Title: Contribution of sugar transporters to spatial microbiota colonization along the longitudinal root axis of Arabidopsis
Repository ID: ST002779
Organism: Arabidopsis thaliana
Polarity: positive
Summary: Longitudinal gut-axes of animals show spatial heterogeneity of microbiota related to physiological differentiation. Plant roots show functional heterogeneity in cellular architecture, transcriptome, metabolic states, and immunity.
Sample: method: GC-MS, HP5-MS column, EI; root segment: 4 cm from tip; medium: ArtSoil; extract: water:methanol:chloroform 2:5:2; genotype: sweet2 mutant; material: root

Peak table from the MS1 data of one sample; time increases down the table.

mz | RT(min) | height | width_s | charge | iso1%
337.1 | 9.99 | 4.0e3 | 1 | 1 | 30
352.1 | 9.99 | 1.3e3 | 2 | 1 | 38
283.1 | 9.99 | 8.6e3 | 2 | 1 | 22
264.9 | 9.99 | 1.7e3 | 2 | 1 | 29
154.0 | 9.99 | 1.3e3 | 4 | - | -
191.0 | 9.99 | 5.5e3 | 2 | 1 | 21
207.0 | 9.99 | 4.9e3 | 2 | - | -
444.2 | 9.99 | 4.2e3 | 1 | - | -
261.1 | 9.99 | 3.2e3 | 2 | 1 | 28
205.0 | 9.99 | 3.1e3 | 1 | - | -
157.0 | 9.99 | 1.9e3 | 2 | - | -
322.9 | 9.99 | 1.9e3 | 2 | 1 | 34
250.9 | 9.99 | 1.6e3 | 2 | - | -
116.0 | 9.99 | 1.4e3 | 2 | - | -
443.2 | 10.00 | 7.8e3 | 2 | - | -
445.1 | 10.00 | 3.1e3 | 2 | 1 | 30
339.0 | 10.00 | 2.3e3 | 2 | - | -
158.0 | 10.00 | 2.2e3 | 2 | - | -
248.9 | 10.00 | 1.6e3 | 2 | - | -
207.9 | 10.00 | 1.4e3 | 2 | - | -
189.0 | 10.00 | 1.3e3 | 2 | - | -
239.0 | 10.00 | 4.5e3 | 1 | 1 | 25
254.0 | 10.00 | 2.9e3 | 2 | - | -
112.0 | 10.00 | 1.6e3 | 4 | - | -
113.1 | 10.01 | 2.1e3 | 6 | - | -
146.1 | 10.01 | 3.8e3 | 2 | - | -
305.0 | 10.01 | 1.3e3 | 1 | - | -
71.1 | 10.01 | 7.6e3 | 5 | - | -
111.1 | 10.03 | 5.2e3 | 2 | - | -
99.1 | 10.03 | 2.8e3 | 6 | - | -
115.0 | 10.03 | 2.4e3 | 3 | - | -
98.1 | 10.03 | 2.4e3 | 4 | - | -
275.1 | 10.03 | 1.9e3 | 2 | - | -
140.1 | 10.03 | 1.8e3 | 3 | - | -
72.1 | 10.04 | 1.0e4 | 2 | - | -
114.1 | 10.04 | 7.8e3 | 2 | - | -
128.1 | 10.04 | 5.9e3 | 1 | - | -
143.1 | 10.04 | 5.1e3 | 2 | - | -
103.0 | 10.04 | 3.9e3 | 3 | - | -
117.0 | 10.04 | 3.6e3 | 4 | - | -
95.0 | 10.04 | 2.8e3 | 2 | - | -
219.0 | 10.04 | 2.7e3 | 2 | - | -
303.1 | 10.04 | 2.2e3 | 2 | 1 | 22
169.1 | 10.04 | 2.0e3 | 3 | - | -
125.0 | 10.04 | 1.6e3 | 3 | - | -
185.0 | 10.04 | 1.6e3 | 2 | - | -
174.0 | 10.04 | 1.9e3 | 2 | - | -
189.0 | 10.04 | 1.4e3 | 2 | - | -
243.1 | 10.05 | 2.0e3 | 1 | - | -
100.0 | 10.05 | 1.9e3 | 2 | - | -
213.0 | 10.05 | 1.7e3 | 2 | - | -
139.0 | 10.06 | 2.6e3 | 2 | - | -
181.1 | 10.06 | 2.4e3 | 2 | - | -
156.0 | 10.06 | 1.7e3 | 2 | - | -
224.0 | 10.06 | 1.4e3 | 2 | - | -
337.1 | 10.06 | 1.7e3 | 1 | 1 | 25
283.1 | 10.06 | 1.7e3 | 2 | - | -
102.0 | 10.07 | 2.6e3 | 2 | - | -
155.1 | 10.07 | 1.6e3 | 2 | - | -
154.1 | 10.07 | 2.3e3 | 2 | - | -
204.0 | 10.07 | 1.2e3 | 4 | - | -
157.1 | 10.07 | 1.6e3 | 2 | - | -
144.0 | 10.07 | 1.3e3 | 4 | - | -
129.1 | 10.08 | 7.5e3 | 2 | - | -
141.1 | 10.08 | 4.9e3 | 2 | - | -
159.0 | 10.08 | 3.8e3 | 2 | - | -
97.0 | 10.08 | 3.0e3 | 2 | - | -
83.0 | 10.08 | 2.7e3 | 2 | - | -
160.0 | 10.08 | 1.3e3 | 2 | - | -
143.1 | 10.08 | 5.3e3 | 2 | - | -
125.0 | 10.08 | 1.9e3 | 2 | - | -
104.0 | 10.09 | 1.2e3 | 2 | - | -
217.0 | 10.10 | 1.4e3 | 2 | - | -
89.0 | 10.11 | 1.3e3 | 3 | - | -
71.1 | 10.13 | 8.0e3 | 3 | - | -
99.1 | 10.13 | 3.0e3 | 3 | - | -
88.0 | 10.13 | 1.7e3 | 2 | - | -
115.0 | 10.14 | 2.1e3 | 2 | - | -
168.1 | 10.14 | 1.3e3 | 2 | - | -
141.0 | 10.14 | 2.7e3 | 2 | - | -
169.1 | 10.14 | 2.2e3 | 2 | 1 | 22
158.9 | 10.14 | 1.4e3 | 2 | - | -
97.0 | 10.14 | 2.3e3 | 4 | - | -
219.1 | 10.14 | 1.7e3 | 2 | - | -
113.0 | 10.15 | 2.5e3 | 3 | - | -
129.0 | 10.15 | 1.7e3 | 3 | - | -
229.0 | 10.15 | 1.4e3 | 2 | - | -
85.1 | 10.15 | 6.9e3 | 3 | - | -
114.1 | 10.17 | 6.0e3 | 1 | - | -
143.1 | 10.17 | 3.4e3 | 2 | - | -
128.0 | 10.17 | 1.4e3 | 3 | - | -
140.0 | 10.20 | 1.7e3 | 2 | - | -
373.1 | 10.21 | 5.2e3 | 2 | 1 | 25
129.0 | 10.22 | 2.8e3 | 2 | - | -
185.1 | 10.22 | 1.8e3 | 2 | - | -
116.1 | 10.22 | 8.8e3 | 2 | - | -
144.0 | 10.22 | 2.2e3 | 2 | - | -
146.0 | 10.22 | 2.2e3 | 2 | - | -
159.0 | 10.22 | 1.5e3 | 2 | - | -
220.0 | 10.22 | 1.3e3 | 2 | - | -
245.9 | 10.22 | 1.3e3 | 2 | - | -
245.0 | 10.22 | 4.5e3 | 2 | 1 | 22
234.0 | 10.22 | 2.6e3 | 1 | 1 | 19
100.0 | 10.22 | 2.1e3 | 2 | - | -
202.0 | 10.22 | 1.7e3 | 2 | - | -
262.0 | 10.22 | 1.6e3 | 1 | - | -
61.0 | 10.22 | 1.4e3 | 3 | - | -
227.1 | 10.24 | 2.1e3 | 2 | - | -
102.0 | 10.24 | 2.5e3 | 2 | - | -
125.0 | 10.25 | 1.2e3 | 2 | - | -
218.0 | 10.25 | 1.5e3 | 2 | - | -
228.0 | 10.27 | 3.9e3 | 2 | 1 | 17
217.0 | 10.28 | 1.4e3 | 2 | - | -
189.1 | 10.28 | 3.2e3 | 2 | 1 | 22
174.0 | 10.29 | 3.9e3 | 2 | - | -
290.1 | 10.29 | 1.3e3 | 2 | - | -
249.0 | 10.29 | 1.2e3 | 2 | - | -
175.1 | 10.29 | 1.2e3 | 2 | - | -
248.0 | 10.29 | 3.2e3 | 2 | - | -
141.0 | 10.30 | 1.3e3 | 3 | - | -
99.0 | 10.32 | 1.4e3 | 4 | - | -
111.0 | 10.32 | 1.3e3 | 2 | - | -
129.0 | 10.33 | 2.7e3 | 2 | - | -
185.1 | 10.33 | 2.0e3 | 2 | - | -
257.0 | 10.33 | 1.9e3 | 2 | 1 | 28
350.0 | 10.37 | 1.3e3 | 1 | - | -
142.1 | 10.37 | 1.4e3 | 2 | - | -
185.1 | 10.39 | 1.4e3 | 2 | - | -
129.0 | 10.39 | 2.9e3 | 2 | - | -
205.1 | 10.39 | 1.9e3 | 2 | 1 | 21
201.1 | 10.40 | 1.8e3 | 2 | - | -
199.0 | 10.40 | 1.2e3 | 2 | - | -
257.1 | 10.43 | 6.5e3 | 2 | - | -
142.0 | 10.45 | 3.2e3 | 2 | - | -
283.1 | 10.45 | 1.2e3 | 1 | - | -
85.1 | 10.46 | 6.7e3 | 2 | - | -
99.1 | 10.46 | 3.0e3 | 3 | - | -
84.0 | 10.46 | 2.4e3 | 3 | - | -
98.0 | 10.46 | 1.6e3 | 4 | - | -
258.1 | 10.46 | 1.8e3 | 2 | - | -
191.0 | 10.48 | 1.3e3 | 3 | - | -
297.1 | 10.48 | 1.3e3 | 2 | - | -
156.0 | 10.51 | 1.7e3 | 2 | - | -
129.0 | 10.51 | 2.8e3 | 2 | - | -
235.0 | 10.51 | 1.2e3 | 2 | - | -
132.0 | 10.51 | 2.7e3 | 2 | - | -
229.1 | 10.52 | 7.3e3 | 2 | 1 | 24
117.0 | 10.52 | 5.4e3 | 2 | - | -
83.0 | 10.52 | 2.0e3 | 2 | - | -
155.0 | 10.52 | 1.5e3 | 2 | - | -
145.0 | 10.52 | 1.5e3 | 2 | - | -
146.1 | 10.52 | 2.0e3 | 2 | - | -
185.0 | 10.52 | 1.5e3 | 2 | - | -
201.0 | 10.52 | 1.4e3 | 2 | - | -
218.0 | 10.54 | 1.2e3 | 2 | - | -
142.0 | 10.54 | 2.8e3 | 2 | - | -
183.1 | 10.55 | 2.2e3 | 2 | - | -
112.1 | 10.55 | 1.4e3 | 3 | - | -
98.0 | 10.55 | 1.3e3 | 5 | - | -
141.1 | 10.56 | 2.9e3 | 2 | - | -
99.1 | 10.56 | 5.0e3 | 3 | - | -
113.1 | 10.56 | 3.9e3 | 3 | - | -
168.1 | 10.56 | 1.5e3 | 2 | - | -
169.1 | 10.56 | 2.3e3 | 2 | - | -
97.0 | 10.56 | 2.1e3 | 3 | - | -
116.0 | 10.56 | 1.4e3 | 2 | - | -
162.9 | 10.56 | 1.4e3 | 1 | - | -
84.1 | 10.57 | 2.8e3 | 4 | - | -
82.0 | 10.57 | 2.1e3 | 2 | - | -
224.0 | 10.58 | 8.2e3 | 1 | 1 | 17
283.1 | 10.58 | 5.0e3 | 1 | 1 | 27
70.1 | 10.58 | 3.6e3 | 4 | - | -
337.1 | 10.58 | 3.4e3 | 1 | 1 | 29
83.0 | 10.58 | 2.6e3 | 3 | - | -
352.1 | 10.58 | 1.9e3 | 2 | 1 | 39
128.0 | 10.58 | 1.6e3 | 3 | - | -
157.1 | 10.58 | 4.7e3 | 2 | 1 | 17
111.0 | 10.58 | 2.4e3 | 2 | - | -
171.0 | 10.58 | 1.2e3 | 2 | - | -
129.1 | 10.58 | 6.8e3 | 2 | - | -
88.0 | 10.58 | 1.4e3 | 2 | - | -
209.0 | 10.60 | 2.2e3 | 2 | 1 | 23
252.0 | 10.60 | 1.9e3 | 2 | - | -
141.2 | 10.62 | 1.3e3 | 1 | - | -
146.0 | 10.63 | 1.7e3 | 1 | - | -
187.0 | 10.63 | 1.2e3 | 2 | - | -
174.0 | 10.63 | 1.2e3 | 2 | - | -
221.0 | 10.64 | 1.9e3 | 1 | 1 | 24
262.0 | 10.64 | 1.7e3 | 1 | - | -
365.1 | 10.64 | 1.2e3 | 1 | 1 | 20
188.0 | 10.64 | 1.2e3 | 3 | - | -
160.0 | 10.64 | 1.6e3 | 3 | - | -
142.0 | 10.66 | 2.1e3 | 2 | - | -
144.0 | 10.66 | 1.7e3 | 2 | - | -
281.0 | 10.68 | 1.4e3 | 3 | - | -
155.1 | 10.68 | 1.4e3 | 3 | - | -
141.0 | 10.70 | 2.1e3 | 2 | - | -
270.0 | 10.72 | 1.3e3 | 2 | - | -
255.1 | 10.72 | 8.7e3 | 2 | 1 | 26
229.1 | 10.78 | 1.2e3 | 1 | - | -
237.0 | 10.79 | 1.2e3 | 1 | - | -
253.0 | 10.79 | 5.5e3 | 1 | 1 | 22
179.0 | 10.79 | 3.5e3 | 2 | - | -
243.0 | 10.79 | 2.5e3 | 2 | 1 | 23
227.0 | 10.79 | 2.2e3 | 2 | 1 | 21
225.0 | 10.79 | 2.2e3 | 2 | 1 | 23
269.0 | 10.79 | 1.9e3 | 1 | - | -
135.9 | 10.79 | 1.2e3 | 2 | - | -
85.1 | 10.82 | 7.7e3 | 4 | - | -
183.1 | 10.82 | 1.6e3 | 2 | - | -
142.0 | 10.82 | 4.7e3 | 2 | - | -
206.0 | 10.82 | 3.8e3 | 2 | - | -
283.1 | 10.82 | 2.3e3 | 2 | 1 | 30
337.0 | 10.82 | 2.3e3 | 1 | 1 | 21
352.1 | 10.82 | 1.5e3 | 2 | 1 | 29
86.0 | 10.82 | 1.2e3 | 4 | - | -
113.1 | 10.83 | 2.8e3 | 3 | - | -
100.0 | 10.83 | 2.0e3 | 2 | - | -
112.0 | 10.85 | 1.3e3 | 3 | - | -
188.0 | 10.86 | 2.2e3 | 2 | - | -
131.0 | 10.87 | 1.0e4 | 5 | - | -
97.0 | 10.87 | 2.1e3 | 4 | - | -
325.0 | 10.89 | 3.5e3 | 2 | - | -
248.9 | 10.89 | 1.4e3 | 2 | - | -
221.0 | 10.89 | 7.8e3 | 2 | 1 | 20
399.0 | 10.89 | 7.4e3 | 2 | - | -
400.0 | 10.89 | 3.4e3 | 2 | - | -
401.0 | 10.89 | 2.8e3 | 2 | 1 | 25
383.0 | 10.89 | 2.5e3 | 2 | - | -
325.9 | 10.89 | 1.4e3 | 1 | - | -
250.9 | 10.89 | 1.3e3 | 2 | - | -
383.9 | 10.89 | 1.2e3 | 2 | - | -
505.1 | 10.90 | 4.7e3 | 2 | 1 | 45
385.0 | 10.90 | 2.2e3 | 2 | 1 | 34
199.0 | 10.90 | 1.7e3 | 2 | - | -
271.1 | 10.90 | 8.8e3 | 1 | 1 | 25
128.0 | 10.90 | 1.4e3 | 3 | - | -
200.0 | 10.91 | 1.2e3 | 2 | - | -
99.1 | 10.91 | 7.9e3 | 3 | - | -
70.1 | 10.91 | 5.2e3 | 3 | - | -
98.1 | 10.91 | 3.2e3 | 3 | - | -
141.1 | 10.91 | 2.2e3 | 4 | - | -
113.1 | 10.91 | 6.0e3 | 2 | 1 | 16
83.1 | 10.91 | 2.5e3 | 4 | - | -
112.1 | 10.91 | 2.2e3 | 3 | - | -
111.1 | 10.91 | 2.2e3 | 2 | - | -
169.1 | 10.91 | 2.0e3 | 2 | - | -
68.0 | 10.91 | 1.3e3 | 3 | - | -
84.1 | 10.92 | 4.1e3 | 4 | - | -
72.1 | 10.92 | 4.3e3 | 3 | - | -
203.0 | 10.92 | 1.6e3 | 2 | - | -
335.1 | 10.92 | 7.9e3 | 2 | 1 | 35
171.0 | 10.92 | 5.0e3 | 2 | 1 | 16
155.1 | 10.92 | 4.4e3 | 2 | - | -
143.0 | 10.92 | 2.9e3 | 2 | - | -
319.0 | 10.92 | 2.6e3 | 2 | 1 | 30
264.1 | 10.92 | 1.9e3 | 1 | - | -
175.0 | 10.93 | 9.4e3 | 2 | - | -
307.1 | 10.93 | 7.6e3 | 2 | 1 | 28
101.0 | 10.93 | 7.2e3 | 2 | - | -
117.0 | 10.93 | 6.7e3 | 2 | - | -
265.1 | 10.93 | 6.5e3 | 2 | 1 | 27
217.1 | 10.93 | 6.4e3 | 2 | 1 | 24
263.1 | 10.93 | 5.7e3 | 2 | - | -
306.1 | 10.93 | 3.3e3 | 2 | - | -
176.0 | 10.93 | 2.2e3 | 1 | - | -
177.0 | 10.93 | 2.0e3 | 2 | 1 | 19
116.0 | 10.93 | 1.9e3 | 2 | - | -
135.0 | 10.93 | 1.9e3 | 3 | - | -
150.0 | 10.93 | 1.6e3 | 3 | - | -
118.9 | 10.93 | 1.6e3 | 2 | - | -
207.0 | 10.93 | 5.3e3 | 4 | 1 | 24
163.0 | 10.93 | 2.5e3 | 2 | 1 | 20
305.1 | 10.93 | 1.9e3 | 2 | - | -
102.0 | 10.93 | 1.3e3 | 2 | - | -
243.1 | 10.96 | 1.9e3 | 2 | - | -
97.1 | 11.00 | 6.3e3 | 3 | - | -
123.0 | 11.00 | 3.3e3 | 2 | - | -
67.0 | 11.00 | 2.5e3 | 4 | - | -
81.0 | 11.00 | 1.8e3 | 4 | - | -
95.0 | 11.00 | 1.8e3 | 2 | - | -
179.1 | 11.00 | 1.5e3 | 2 | - | -
99.1 | 11.00 | 6.5e3 | 3 | - | -
85.1 | 11.00 | 4.7e3 | 3 | - | -
109.0 | 11.00 | 2.0e3 | 2 | - | -
71.1 | 11.00 | 5.1e3 | 3 | - | -
128.0 | 11.02 | 3.3e3 | 2 | - | -
86.0 | 11.02 | 2.3e3 | 2 | - | -
89.0 | 11.02 | 2.0e3 | 2 | - | -
201.0 | 11.02 | 1.2e3 | 2 | - | -
88.0 | 11.02 | 2.9e3 | 2 | - | -
200.1 | 11.02 | 1.8e3 | 2 | - | -
105.0 | 11.02 | 1.7e3 | 3 | - | -
161.1 | 11.03 | 8.5e3 | 2 | 1 | 17
101.0 | 11.03 | 5.7e3 | 2 | - | -
115.0 | 11.03 | 4.1e3 | 2 | - | -
146.0 | 11.03 | 3.8e3 | 2 | - | -
191.0 | 11.03 | 2.2e3 | 2 | - | -
102.0 | 11.03 | 1.6e3 | 2 | - | -
172.0 | 11.03 | 1.5e3 | 2 | - | -
103.0 | 11.03 | 8.1e3 | 2 | - | -
243.1 | 11.03 | 4.3e3 | 2 | 1 | 28
100.0 | 11.03 | 4.2e3 | 3 | - | -
145.0 | 11.03 | 2.1e3 | 2 | - | -
129.0 | 11.03 | 2.0e3 | 3 | - | -
114.0 | 11.03 | 1.2e3 | 3 | - | -
185.0 | 11.03 | 1.2e3 | 2 | - | -
111.0 | 11.03 | 3.3e3 | 2 | - | -
275.1 | 11.03 | 1.4e3 | 2 | 1 | 29
141.0 | 11.04 | 2.4e3 | 2 | - | -
227.1 | 11.05 | 2.0e3 | 3 | - | -
221.0 | 11.06 | 3.0e3 | 2 | 1 | 27
341.0 | 11.06 | 1.6e3 | 2 | 1 | 37
281.0 | 11.10 | 1.3e3 | 6 | - | -
146.1 | 11.11 | 2.6e3 | 2 | - | -
199.1 | 11.11 | 1.6e3 | 2 | - | -
138.0 | 11.11 | 1.2e3 | 2 | - | -
96.1 | 11.11 | 9.0e3 | 2 | - | -
115.0 | 11.11 | 3.7e3 | 2 | - | -
93.0 | 11.11 | 3.2e3 | 2 | - | -
61.0 | 11.11 | 3.0e3 | 2 | - | -
81.0 | 11.11 | 2.9e3 | 2 | - | -
171.1 | 11.11 | 2.5e3 | 2 | - | -
108.0 | 11.11 | 1.5e3 | 2 | - | -
124.0 | 11.11 | 1.4e3 | 2 | - | -
72.1 | 11.11 | 8.3e3 | 2 | - | -
132.0 | 11.11 | 8.1e3 | 2 | - | -
113.1 | 11.11 | 7.5e3 | 2 | 1 | 15
201.1 | 11.11 | 7.4e3 | 2 | 1 | 14
173.1 | 11.11 | 7.0e3 | 2 | - | -
214.1 | 11.11 | 6.8e3 | 2 | - | -
121.1 | 11.11 | 6.6e3 | 2 | 1 | 12
70.1 | 11.11 | 5.5e3 | 2 | - | -
95.0 | 11.11 | 5.2e3 | 2 | - | -
87.0 | 11.11 | 4.5e3 | 2 | - | -
116.0 | 11.11 | 4.5e3 | 2 | - | -
185.1 | 11.11 | 3.6e3 | 2 | 1 | 22
137.1 | 11.11 | 3.3e3 | 2 | - | -
172.0 | 11.11 | 3.1e3 | 2 | - | -
67.0 | 11.11 | 2.8e3 | 2 | - | -
101.0 | 11.11 | 2.8e3 | 2 | - | -
82.0 | 11.11 | 2.6e3 | 2 | - | -
227.1 | 11.11 | 2.0e3 | 2 | - | -
142.0 | 11.11 | 1.9e3 | 4 | - | -
105.0 | 11.11 | 1.9e3 | 3 | - | -
223.0 | 11.12 | 2.3e3 | 2 | - | -
110.0 | 11.12 | 2.1e3 | 5 | - | -
91.0 | 11.12 | 2.1e3 | 3 | - | -
228.1 | 11.12 | 1.8e3 | 2 | - | -
89.0 | 11.12 | 1.8e3 | 2 | - | -
187.0 | 11.12 | 1.6e3 | 2 | - | -
88.0 | 11.12 | 1.3e3 | 2 | - | -
169.0 | 11.12 | 1.1e3 | 2 | - | -
222.0 | 11.12 | 1.4e3 | 2 | - | -
208.0 | 11.12 | 7.4e3 | 2 | 1 | 22
244.1 | 11.13 | 2.2e3 | 3 | - | -
174.1 | 11.15 | 2.9e3 | 2 | - | -
267.0 | 11.15 | 3.2e3 | 2 | - | -
268.0 | 11.15 | 1.3e3 | 2 | - | -
349.1 | 11.16 | 2.7e3 | 2 | 1 | 22
369.2 | 11.16 | 2.6e3 | 2 | 1 | 26
221.0 | 11.17 | 2.9e3 | 2 | - | -
340.9 | 11.18 | 1.4e3 | 2 | 1 | 37
114.0 | 11.20 | 2.9e3 | 2 | - | -
176.1 | 11.23 | 5.5e3 | 2 | - | -
222.9 | 11.23 | 1.3e3 | 2 | 1 | 23
177.0 | 11.23 | 1.3e3 | 2 | - | -
128.0 | 11.23 | 3.0e3 | 3 | - | -
207.9 | 11.23 | 1.5e3 | 2 | - | -
348.1 | 11.23 | 1.3e3 | 2 | - | -
144.0 | 11.24 | 1.3e3 | 2 | - | -
164.0 | 11.24 | 1.2e3 | 1 | - | -
221.1 | 11.24 | 2.0e3 | 2 | - | -
117.0 | 11.25 | 1.0e4 | 2 | - | -
133.0 | 11.25 | 9.0e3 | 3 | - | -
306.1 | 11.25 | 6.7e3 | 1 | 1 | 28
216.1 | 11.25 | 6.1e3 | 2 | - | -
334.1 | 11.25 | 4.5e3 | 2 | 1 | 25
292.1 | 11.25 | 4.4e3 | 1 | 1 | 30
163.1 | 11.25 | 4.0e3 | 2 | - | -
189.1 | 11.25 | 3.9e3 | 2 | - | -
70.0 | 11.25 | 3.9e3 | 3 | - | -
132.0 | 11.25 | 3.5e3 | 2 | - | -
142.0 | 11.25 | 3.3e3 | 2 | - | -
115.0 | 11.25 | 2.7e3 | 3 | - | -
190.1 | 11.25 | 2.3e3 | 2 | - | -
244.0 | 11.25 | 2.3e3 | 2 | - | -
160.0 | 11.25 | 2.0e3 | 2 | - | -
205.0 | 11.25 | 1.7e3 | 2 | - | -
72.1 | 11.25 | 5.8e3 | 3 | - | -
172.0 | 11.25 | 3.0e3 | 2 | - | -
245.0 | 11.25 | 2.4e3 | 2 | - | -
349.1 | 11.25 | 2.2e3 | 2 | 1 | 37
191.0 | 11.25 | 1.6e3 | 3 | - | -
118.9 | 11.25 | 2.1e3 | 3 | - | -
150.0 | 11.26 | 1.7e3 | 5 | - | -
121.5 | 11.27 | 5.0e3 | 2 | 1 | 15
140.0 | 11.27 | 4.0e3 | 2 | - | -
154.0 | 11.27 | 2.5e3 | 2 | - | -
214.0 | 11.27 | 2.4e3 | 2 | - | -
